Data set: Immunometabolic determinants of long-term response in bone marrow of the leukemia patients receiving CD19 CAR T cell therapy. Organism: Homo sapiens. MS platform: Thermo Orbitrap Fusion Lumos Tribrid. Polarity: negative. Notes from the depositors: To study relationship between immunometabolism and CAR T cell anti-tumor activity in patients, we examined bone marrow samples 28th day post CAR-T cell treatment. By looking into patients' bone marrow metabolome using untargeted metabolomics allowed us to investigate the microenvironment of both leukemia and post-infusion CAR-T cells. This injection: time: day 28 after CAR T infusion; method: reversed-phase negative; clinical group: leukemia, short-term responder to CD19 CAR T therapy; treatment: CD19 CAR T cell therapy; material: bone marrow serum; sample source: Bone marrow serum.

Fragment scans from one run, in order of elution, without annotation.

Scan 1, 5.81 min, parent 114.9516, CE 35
41.9981 -- 16 | 43.0494 -- 6 | 44.9977 -- 21 | 47.0020 -- 21 | 68.9953 -- 30 | 68.9972 -- 7 | 71.0135 -- 10 | 97.9308 -- 46
114.9510 -- 100

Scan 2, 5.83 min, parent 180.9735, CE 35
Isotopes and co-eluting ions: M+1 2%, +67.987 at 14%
44.9977 -- 100 | 49.0035 -- 24 | 68.9953 -- 6 | 72.9928 -- 3 | 90.9039 -- 5 | 92.9195 -- 14 | 92.9933 -- 45 | 112.9850 -- 5
135.0447 -- 2 | 136.9829 -- 21 | 180.9728 -- 3

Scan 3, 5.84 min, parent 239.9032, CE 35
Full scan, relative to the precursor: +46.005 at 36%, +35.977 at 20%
65.8876 -- 75 | 73.0019 -- 83 | 167.9179 -- 100 | 168.8789 -- 82 | 174.9916 -- 80 | 231.2518 -- 96

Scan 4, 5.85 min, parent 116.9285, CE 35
71.0498 -- 7 | 73.0291 -- 10 | 99.9252 -- 100 | 116.9279 -- 56

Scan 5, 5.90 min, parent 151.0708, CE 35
44.9978 -- 6 | 63.0029 -- 5 | 85.0923 -- 4 | 86.0508 -- 39 | 88.0665 -- 100 | 93.0342 -- 4 | 106.0770 -- 79 | 151.0703 -- 7

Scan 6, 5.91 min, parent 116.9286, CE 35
59.0135 -- 2 | 71.0498 -- 5 | 73.0291 -- 10 | 99.9252 -- 100 | 116.9279 -- 57

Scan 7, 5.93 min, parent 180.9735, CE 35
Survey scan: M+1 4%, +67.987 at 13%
44.9977 -- 100 | 49.0035 -- 27 | 68.9953 -- 7 | 68.9974 -- 2 | 72.9926 -- 4 | 90.9038 -- 5 | 92.9195 -- 17 | 92.9933 -- 44
112.9849 -- 7 | 119.0496 -- 5 | 121.0289 -- 3 | 135.0444 -- 3 | 136.9829 -- 19

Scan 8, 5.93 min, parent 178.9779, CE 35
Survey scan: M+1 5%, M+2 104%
44.9977 -- 100 | 47.0079 -- 21 | 68.9955 -- 4 | 90.9976 -- 38 | 92.9952 -- 9 | 96.8966 -- 2 | 128.9857 -- 2 | 134.8889 -- 2
134.9873 -- 28

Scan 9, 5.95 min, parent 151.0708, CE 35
44.9978 -- 7 | 86.0508 -- 33 | 88.0665 -- 100 | 106.0770 -- 65 | 107.0496 -- 4 | 117.1216 -- 3 | 137.9306 -- 3 | 151.0704 -- 8

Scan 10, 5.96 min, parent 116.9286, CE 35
59.0134 -- 3 | 71.0498 -- 4 | 73.0290 -- 11 | 99.9252 -- 100 | 116.9279 -- 59

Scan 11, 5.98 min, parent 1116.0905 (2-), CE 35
124.0650 -- 4 | 128.0347 -- 16 | 178.2932 -- 4 | 266.1247 -- 3 | 507.2302 -- 4 | 949.9768 -- 5 | 950.4788 -- 5 | 964.9832 -- 6
965.4837 -- 7 | 965.9868 -- 3 | 1086.5751 -- 3 | 1095.5746 -- 3 | 1101.0812 -- 9 | 1101.5823 -- 10 | 1102.0829 -- 6 | 1107.5789 -- 6
1108.0785 -- 4 | 1116.0859 -- 100

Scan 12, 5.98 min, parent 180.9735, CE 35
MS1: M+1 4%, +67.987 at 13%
44.9977 -- 100 | 49.0035 -- 32 | 59.0135 -- 3 | 68.9953 -- 8 | 90.9038 -- 5 | 92.9195 -- 17 | 92.9933 -- 51 | 112.9849 -- 5
119.0497 -- 2 | 121.0289 -- 3 | 136.9092 -- 3 | 136.9829 -- 19 | 180.9727 -- 2

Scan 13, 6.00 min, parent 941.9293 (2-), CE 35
153.0773 -- 11 | 178.2937 -- 10 | 269.1243 -- 10 | 275.1243 -- 8 | 292.1515 -- 7 | 445.2414 -- 5 | 524.2093 -- 12 | 543.2893 -- 30
544.2919 -- 8 | 554.2198 -- 16 | 563.2604 -- 28 | 564.2621 -- 9 | 598.2466 -- 13 | 661.2617 -- 6 | 932.9211 -- 30 | 933.4221 -- 43
933.9234 -- 22 | 941.9258 -- 100

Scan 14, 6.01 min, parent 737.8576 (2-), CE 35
96.0086 -- 3 | 131.0819 -- 5 | 173.1036 -- 6 | 178.2944 -- 6 | 210.0508 -- 3 | 253.0933 -- 3 | 270.1195 -- 6 | 331.1405 -- 4
524.3187 -- 4 | 542.1987 -- 3 | 566.3403 -- 12 | 584.3511 -- 30 | 585.3540 -- 8 | 728.8493 -- 11 | 729.3489 -- 13 | 729.8431 -- 3
737.8550 -- 100 | 843.3370 -- 3

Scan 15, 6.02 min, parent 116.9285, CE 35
71.0497 -- 3 | 73.0290 -- 10 | 99.9252 -- 100 | 116.9279 -- 58

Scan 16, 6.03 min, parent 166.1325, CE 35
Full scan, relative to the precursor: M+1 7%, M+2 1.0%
41.0029 -- 4 | 98.9982 -- 3 | 104.9419 -- 3 | 122.1425 -- 3 | 124.1212 -- 100 | 166.1316 -- 8

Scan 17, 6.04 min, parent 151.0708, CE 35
41.9981 -- 6 | 42.9317 -- 3 | 44.9978 -- 4 | 53.0759 -- 3 | 56.9817 -- 3 | 78.9362 -- 4 | 86.0509 -- 33 | 88.0665 -- 100
106.0770 -- 60 | 122.0238 -- 3 | 134.9712 -- 3 | 149.1758 -- 3 | 151.0701 -- 9

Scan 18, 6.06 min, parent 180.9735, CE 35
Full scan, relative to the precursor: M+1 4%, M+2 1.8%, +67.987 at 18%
44.9978 -- 100 | 49.0035 -- 27 | 68.9953 -- 6 | 92.9195 -- 14 | 92.9933 -- 46 | 112.9855 -- 3 | 136.9830 -- 16

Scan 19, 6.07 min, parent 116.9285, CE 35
71.0498 -- 2 | 73.0290 -- 10 | 99.9252 -- 100 | 116.9279 -- 57

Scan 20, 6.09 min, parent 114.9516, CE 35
41.9981 -- 8 | 44.9978 -- 20 | 47.0020 -- 28 | 68.9953 -- 45 | 71.0134 -- 11 | 94.1177 -- 6 | 97.9308 -- 58 | 114.9510 -- 100

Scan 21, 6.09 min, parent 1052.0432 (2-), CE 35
116.9487 -- 3 | 128.0346 -- 14 | 178.2992 -- 7 | 284.1350 -- 7 | 507.2304 -- 4 | 885.4578 -- 6 | 885.9572 -- 6 | 965.4841 -- 5
1016.5241 -- 3 | 1022.5283 -- 4 | 1031.5286 -- 5 | 1037.0328 -- 9 | 1037.5345 -- 10 | 1038.0363 -- 5 | 1043.0330 -- 4 | 1043.5319 -- 6
1044.0303 -- 6 | 1052.0382 -- 100

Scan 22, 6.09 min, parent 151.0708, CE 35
41.9981 -- 6 | 44.9979 -- 6 | 61.9403 -- 4 | 86.0508 -- 39 | 87.0416 -- 4 | 88.0665 -- 100 | 106.0770 -- 58 | 107.0498 -- 5
126.9455 -- 3 | 151.0699 -- 13

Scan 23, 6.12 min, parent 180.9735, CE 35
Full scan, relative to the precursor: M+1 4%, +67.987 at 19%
44.9978 -- 100 | 49.0035 -- 27 | 68.9953 -- 8 | 90.9041 -- 3 | 92.9195 -- 17 | 92.9933 -- 48 | 112.9850 -- 5 | 136.9829 -- 15

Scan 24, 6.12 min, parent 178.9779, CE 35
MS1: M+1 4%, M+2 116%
44.9977 -- 100 | 47.0078 -- 26 | 59.0135 -- 4 | 68.9955 -- 5 | 76.0224 -- 4 | 77.0970 -- 3 | 84.9905 -- 4 | 90.9976 -- 48
92.9952 -- 18 | 94.9928 -- 4 | 120.0630 -- 3 | 134.9873 -- 27 | 137.0481 -- 4

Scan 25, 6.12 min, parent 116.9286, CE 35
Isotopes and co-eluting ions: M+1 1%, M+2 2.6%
71.0498 -- 4 | 73.0291 -- 9 | 99.9252 -- 100 | 116.9279 -- 60

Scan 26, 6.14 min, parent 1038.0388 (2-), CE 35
115.3370 -- 2 | 115.3926 -- 3 | 128.0346 -- 15 | 307.1402 -- 2 | 351.1294 -- 3 | 807.4066 -- 3 | 871.9283 -- 4 | 872.4290 -- 4
886.9330 -- 4 | 887.4340 -- 5 | 1014.5222 -- 3 | 1023.0307 -- 8 | 1023.5327 -- 10 | 1024.0336 -- 5 | 1029.0306 -- 3 | 1029.5289 -- 6
1030.0295 -- 4 | 1038.0355 -- 100

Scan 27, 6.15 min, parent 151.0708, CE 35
41.9982 -- 4 | 44.9978 -- 6 | 62.9317 -- 3 | 86.0509 -- 36 | 88.0665 -- 100 | 102.8741 -- 4 | 103.1022 -- 4 | 106.0770 -- 63
106.0813 -- 9 | 151.0703 -- 6

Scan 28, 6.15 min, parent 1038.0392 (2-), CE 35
115.4484 -- 5 | 115.5042 -- 2 | 128.0346 -- 14 | 178.2970 -- 5 | 872.9302 -- 5 | 873.4323 -- 2 | 887.9355 -- 7 | 888.4377 -- 3
1009.0284 -- 3 | 1015.0270 -- 3 | 1015.5219 -- 3 | 1024.0330 -- 14 | 1024.5354 -- 7 | 1030.0336 -- 6 | 1030.5297 -- 5 | 1031.0315 -- 3
1039.5393 -- 100 | 1040.0409 -- 24

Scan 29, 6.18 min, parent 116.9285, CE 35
71.0498 -- 3 | 73.0290 -- 9 | 99.9252 -- 100 | 116.9279 -- 56

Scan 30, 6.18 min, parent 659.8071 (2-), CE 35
114.0191 -- 4 | 131.0458 -- 6 | 149.5937 -- 4 | 149.6017 -- 8 | 149.6112 -- 13 | 149.6210 -- 20 | 149.6307 -- 13 | 149.6400 -- 7
178.2984 -- 6 | 331.1406 -- 5 | 428.1578 -- 4 | 524.3193 -- 4 | 566.3408 -- 11 | 584.3505 -- 22 | 585.3538 -- 5 | 650.7972 -- 14
651.2965 -- 5 | 659.8039 -- 100
